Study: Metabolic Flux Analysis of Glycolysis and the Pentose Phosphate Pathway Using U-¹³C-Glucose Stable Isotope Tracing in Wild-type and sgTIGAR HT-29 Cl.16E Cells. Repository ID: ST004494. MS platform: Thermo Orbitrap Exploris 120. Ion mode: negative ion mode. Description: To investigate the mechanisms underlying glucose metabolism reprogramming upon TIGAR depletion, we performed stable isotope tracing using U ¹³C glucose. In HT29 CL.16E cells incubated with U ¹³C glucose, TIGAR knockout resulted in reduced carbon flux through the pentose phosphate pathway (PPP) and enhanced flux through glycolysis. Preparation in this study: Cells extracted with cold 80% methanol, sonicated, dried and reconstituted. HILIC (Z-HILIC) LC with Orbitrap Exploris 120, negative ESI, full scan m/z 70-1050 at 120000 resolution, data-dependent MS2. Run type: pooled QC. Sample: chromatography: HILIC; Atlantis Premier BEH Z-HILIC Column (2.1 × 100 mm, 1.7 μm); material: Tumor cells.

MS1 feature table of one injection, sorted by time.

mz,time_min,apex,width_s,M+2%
93.0206,8.29,1.8e5,5,-
73.0295,8.31,1.9e5,6,-
85.0043,8.33,2.2e5,57,-
225.9945,8.38,1.3e5,74,-
120.0316,8.39,3.7e5,5,-
120.0316,8.41,3.5e5,7,-
119.9470,8.41,2.7e5,7,-
73.0295,8.42,1.9e5,6,-
93.0206,8.44,1.7e5,6,-
99.0064,8.45,1.3e5,133,-
413.9618,8.46,1.2e5,77,-
116.9725,8.48,2.3e5,32,-
143.9915,8.52,6.5e5,26,-
93.0206,8.56,1.8e5,8,-
368.9767,8.56,1.5e5,77,-
120.0319,8.56,2.9e5,4,-
116.9286,8.60,7.4e5,16,-
120.0316,8.62,3.5e5,8,-
93.0206,8.64,1.8e5,5,-
286.9737,8.67,1.8e5,80,-
246.9812,8.68,3.8e5,111,-
88.0404,8.68,1.6e5,17,-
93.0206,8.71,1.8e5,3,-
93.0206,8.74,1.9e5,8,-
116.9286,8.76,7.4e5,10,-
331.9588,8.80,2.6e5,82,-
94.9806,8.82,1.4e5,26,-
126.9051,8.88,1.2e5,98,-
119.9470,8.88,3.9e5,29,-
120.0319,8.91,3.8e5,3,-
93.0206,8.91,2.0e5,10,-
112.0516,8.92,4.1e5,31,-
88.0404,8.92,1.4e5,12,-
204.9706,8.95,2.0e5,74,-
248.9732,8.98,1.5e5,50,-
119.9470,8.99,3.9e5,13,-
211.1339,9.01,1.6e5,47,-
289.9482,9.04,1.7e5,57,-
93.0206,9.05,2.1e5,3,-
134.8947,9.07,2.0e5,75,-
93.0206,9.07,2.1e5,14,-
98.9490,9.10,1.3e5,104,-
85.0043,9.11,2.3e5,23,-
119.0170,9.11,1.4e5,152,-
88.0404,9.12,1.5e5,22,-
265.1479,9.12,1.3e5,47,-
225.0252,9.14,1.6e5,46,-
224.0272,9.17,2.0e5,54,-
116.9286,9.19,7.4e5,10,-
119.9470,9.19,4.0e5,9,-
307.9143,9.19,1.2e5,54,-
101.0608,9.21,2.0e5,127,-
112.9856,9.22,2.4e5,56,-
94.9806,9.22,2.2e5,30,-
112.9856,9.26,2.2e5,9,-
334.9333,9.26,1.4e5,45,-
231.9435,9.27,2.1e5,32,-
85.9996,9.30,1.5e5,25,-
120.0316,9.30,3.6e5,4,-
134.8946,9.30,1.8e5,16,-
384.9714,9.33,7.2e5,119,-
93.0206,9.33,2.0e5,4,-
119.9470,9.33,4.4e5,6,-
253.1445,9.35,1.5e5,47,-
284.2676,9.36,1.8e5,47,-
168.9893,9.37,9.1e5,131,-
227.2016,9.37,2.3e5,45,-
293.1760,9.38,1.4e5,50,-
116.9285,9.40,7.2e5,9,-
209.1547,9.42,3.0e5,49,-
85.9996,9.42,1.7e5,5,-
269.2486,9.43,1.6e5,48,-
121.9441,9.43,1.5e5,72,-
116.9725,9.44,1.4e5,24,-
253.2173,9.45,2.2e5,54,-
281.2486,9.46,3.0e5,55,-
73.0295,9.46,2.5e5,63,-
270.1347,9.46,1.6e5,73,-
88.0404,9.47,1.3e5,8,-
157.1234,9.47,1.2e5,50,-
239.0597,9.49,3.5e5,55,-
212.0750,9.49,2.4e5,88,-
241.2173,9.49,2.0e5,47,-
119.9470,9.49,3.9e5,8,-
85.0043,9.49,2.7e5,1,-
134.8947,9.49,1.6e5,2,-
145.0268,9.74,1.4e5,18,-
